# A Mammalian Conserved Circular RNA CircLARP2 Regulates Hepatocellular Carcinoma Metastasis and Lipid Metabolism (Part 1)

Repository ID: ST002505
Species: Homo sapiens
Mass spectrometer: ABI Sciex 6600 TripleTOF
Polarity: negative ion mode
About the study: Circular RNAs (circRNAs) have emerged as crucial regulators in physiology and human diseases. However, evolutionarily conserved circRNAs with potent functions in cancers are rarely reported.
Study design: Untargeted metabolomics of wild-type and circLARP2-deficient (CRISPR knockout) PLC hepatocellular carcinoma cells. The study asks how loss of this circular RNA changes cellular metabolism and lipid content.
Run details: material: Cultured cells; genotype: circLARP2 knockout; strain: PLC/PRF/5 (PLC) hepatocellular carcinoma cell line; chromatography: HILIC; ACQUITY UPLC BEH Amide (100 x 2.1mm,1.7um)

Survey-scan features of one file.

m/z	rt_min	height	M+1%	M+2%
1412.7494	7.62	2.2e5	106	92
592.4370	7.62	2.1e5	-	-
756.5208	7.62	2.1e5	-	-
1456.7694	7.62	1.9e5	131	-
1506.7370	7.62	1.8e5	94	-
1453.7626	7.62	1.8e5	-	-
897.5235	7.62	1.6e5	54	-
1488.7557	7.62	1.4e5	-	-
866.8556	7.62	1.4e5	-	-
994.6349	7.62	1.3e5	-	-
679.4779	7.62	1.3e5	-	-
1480.7362	7.62	1.1e5	-	-
1558.7500	7.64	3.1e5	67	38
1431.2680	7.64	2.9e5	45	-
1438.7556	7.64	1.9e5	-	-
401.0789	7.64	1.9e5	-	-
1383.7666	7.64	1.5e5	109	-
1398.2794	7.64	1.4e5	-	-
1407.7004	7.64	1.4e5	-	-
1465.2612	7.64	1.4e5	-	-
233.1549	7.64	1.1e5	-	-
770.5055	7.66	1.7e5	-	-
794.5582	7.68	4.8e5	46	-
869.5216	7.70	7.8e5	51	15
719.4903	7.70	7.0e5	40	18
1516.8439	7.70	4.2e5	68	36
922.5636	7.70	3.4e5	59	-
582.8827	7.70	1.5e5	-	-
520.9120	7.70	1.4e5	-	-
787.4786	7.70	1.3e5	-	-
420.9078	7.70	1.0e5	-	-
1167.7045	7.71	9.6e5	69	27
887.5088	7.71	7.7e5	56	17
1235.6892	7.71	2.2e5	87	33
1017.4651	7.71	1.7e5	-	-
806.5005	7.71	1.3e5	-	-
1143.6505	7.73	1.1e6	65	22
1219.6969	7.73	7.5e5	78	28
955.4956	7.73	2.8e5	55	-
1107.6835	7.73	2.8e5	67	-
1061.6785	7.73	2.4e5	44	-
949.4757	7.73	1.7e5	-	-
1287.6821	7.75	2.9e5	76	-
446.3780	7.77	3.9e5	-	-
760.5168	7.77	1.8e5	-	-
339.2010	7.77	1.1e5	-	-
920.5978	7.79	2.5e5	74	-
871.4845	7.79	2.0e5	67	-
874.5919	7.79	1.8e5	-	-
1054.4619	7.79	1.3e5	-	-
923.5000	7.80	9.1e5	46	-
1462.0634	7.80	8.9e5	78	35
917.4832	7.80	8.3e5	47	-
777.4953	7.80	4.8e5	44	35
762.5111	7.80	4.6e5	-	-
736.5271	7.80	4.4e5	40	-
1530.0510	7.80	4.2e5	92	51
256.9557	7.80	3.9e5	-	-
803.4986	7.80	2.8e5	76	-
719.8908	7.80	2.4e5	-	-
771.5043	7.80	2.3e5	-	-
666.4530	7.80	2.2e5	-	-
1598.0312	7.80	2.0e5	-	-
660.4653	7.80	2.0e5	-	-
236.1057	7.80	1.5e5	-	-
913.4709	7.80	1.5e5	-	-
712.5076	7.80	1.3e5	-	-
734.4780	7.82	9.1e5	43	14
709.5083	7.82	7.6e5	45	39
1066.6564	7.82	7.3e5	52	17
985.4707	7.82	4.8e5	53	-
845.4836	7.82	3.1e5	-	-
901.5036	7.82	1.8e5	-	-
1372.7975	7.82	1.7e5	-	-
744.5208	7.82	1.4e5	-	-
727.5020	7.82	1.3e5	-	-
207.9761	7.82	9.6e4	-	-
849.4951	7.84	1.1e6	47	-
1380.8040	7.84	4.1e5	62	-
766.5269	7.84	3.8e5	32	-
833.5155	7.84	3.2e5	73	38
991.4876	7.84	3.1e5	48	-
1053.4584	7.84	2.7e5	-	-
1497.0687	7.84	2.0e5	-	-
564.4051	7.84	2.0e5	-	-
939.4739	7.84	1.9e5	-	-
864.4589	7.84	1.9e5	74	-
1059.4757	7.84	1.3e5	-	-
932.4486	7.84	1.0e5	-	-
890.5198	7.86	5.2e5	65	-
820.5729	7.86	3.5e5	-	-
763.5138	7.86	2.2e5	-	-
410.3648	7.86	1.7e5	-	-
377.2739	7.86	1.6e5	-	-
831.5060	7.88	7.7e5	76	-
958.5059	7.88	2.5e5	-	-
832.5807	7.89	6.6e5	54	-
813.4936	7.89	3.4e5	55	-
225.8973	7.89	1.2e5	-	-
1397.0377	7.91	3.8e5	86	-
1465.0251	7.91	2.6e5	107	-
722.8573	7.91	1.5e5	-	-
384.9365	7.91	1.3e5	-	-
920.4469	7.93	5.6e5	41	-
852.4589	7.93	5.5e5	43	-
1399.9989	7.93	5.0e5	96	38
926.4643	7.93	4.7e5	59	-
712.4705	7.93	4.5e5	53	48
988.4322	7.93	3.5e5	-	-
230.9562	7.93	3.2e5	-	-
1467.9872	7.93	3.1e5	72	-
994.4507	7.93	2.3e5	-	-
946.5748	7.93	2.1e5	-	-
1177.7245	7.93	1.9e5	61	-
806.4613	7.93	1.7e5	-	-
1056.4208	7.93	1.5e5	-	-
904.4688	7.93	1.3e5	-	-
836.4801	7.93	1.2e5	-	-
780.4582	7.95	2.3e5	-	-
1257.7351	7.95	1.7e5	69	-
325.1852	7.95	1.2e5	-	-
875.4614	7.95	1.1e5	-	-
940.5702	7.97	7.2e5	61	22
794.5583	7.97	3.3e5	52	-
810.5316	7.98	3.6e5	51	-
975.5261	7.98	2.4e5	-	-
868.5739	7.98	2.4e5	-	-
1017.5026	7.98	1.7e5	-	-
1423.0531	8.00	5.0e5	80	54
845.5345	8.00	4.4e5	57	-
803.5112	8.00	3.9e5	48	-
1491.0412	8.00	3.4e5	78	-
1011.4862	8.00	2.3e5	76	-
927.5197	8.00	1.5e5	-	-
870.5246	8.00	1.3e5	-	-
372.9025	8.00	1.1e5	-	-
735.5242	8.02	7.7e5	42	43
1514.0954	8.02	6.8e5	86	52
949.5151	8.02	6.6e5	44	-
916.5356	8.02	5.4e5	47	-
898.5623	8.02	3.4e5	60	-
762.5437	8.02	3.2e5	38	-
745.9402	8.02	2.2e5	-	-
1550.1042	8.02	2.0e5	-	-
829.5152	8.02	1.8e5	-	-
732.5251	8.02	1.8e5	-	-
890.4756	8.02	1.7e5	70	-
984.5232	8.02	1.7e5	-	-
871.4989	8.02	1.7e5	-	-
694.5046	8.02	1.4e5	-	-
875.5113	8.04	8.2e5	57	18
943.4993	8.04	5.6e5	55	18
792.5426	8.04	4.9e5	32	-
1582.0783	8.04	2.5e5	97	67
686.4804	8.04	2.3e5	-	-
897.5025	8.04	1.7e5	81	-
830.5259	8.04	1.6e5	-	-
790.5313	8.04	1.0e5	-	-
805.5133	8.05	1.4e5	-	-
311.2961	8.05	1.2e5	-	-
881.4802	8.05	1.2e5	-	-
1585.0439	8.07	3.0e5	57	-
526.4492	8.07	2.0e5	-	-
1424.7905	8.07	1.4e5	-	-
1449.0666	8.09	9.4e5	93	48
1517.0566	8.09	4.9e5	85	49
337.3122	8.09	1.8e5	-	-
756.4833	8.09	1.2e5	-	-
800.4828	8.09	1.1e5	-	-
878.4747	8.11	5.4e5	61	-
952.4789	8.11	4.1e5	66	-
946.4613	8.11	3.9e5	58	-
828.4825	8.11	2.4e5	-	-
924.5781	8.11	1.7e5	-	-
311.1694	8.11	1.1e5	-	-
1082.4372	8.11	9.4e4	-	-
904.6036	8.13	1.0e6	63	26
1452.0296	8.13	7.8e5	101	41
858.5965	8.13	5.1e5	53	-
738.4842	8.13	5.0e5	39	40
1520.0191	8.13	3.6e5	101	47
706.4690	8.13	3.0e5	45	-
765.5052	8.13	2.0e5	-	-
1014.4488	8.13	2.0e5	-	-
862.4948	8.13	1.9e5	-	-
972.5905	8.13	1.7e5	-	-
763.5634	8.14	3.7e5	-	-
1020.4661	8.14	2.0e5	-	-
748.9034	8.14	1.5e5	-	-
808.4721	8.14	1.2e5	-	-
854.4982	8.16	4.6e5	71	-
1537.0345	8.16	3.0e5	72	-
760.5519	8.16	2.7e5	47	-
671.4700	8.16	1.3e5	-	-
852.5650	8.16	1.3e5	-	-
993.4969	8.18	7.7e5	64	-
987.4803	8.18	5.4e5	46	-
1561.0373	8.18	4.9e5	95	58
1153.7244	8.18	3.6e5	52	-
1629.0225	8.18	3.0e5	68	59
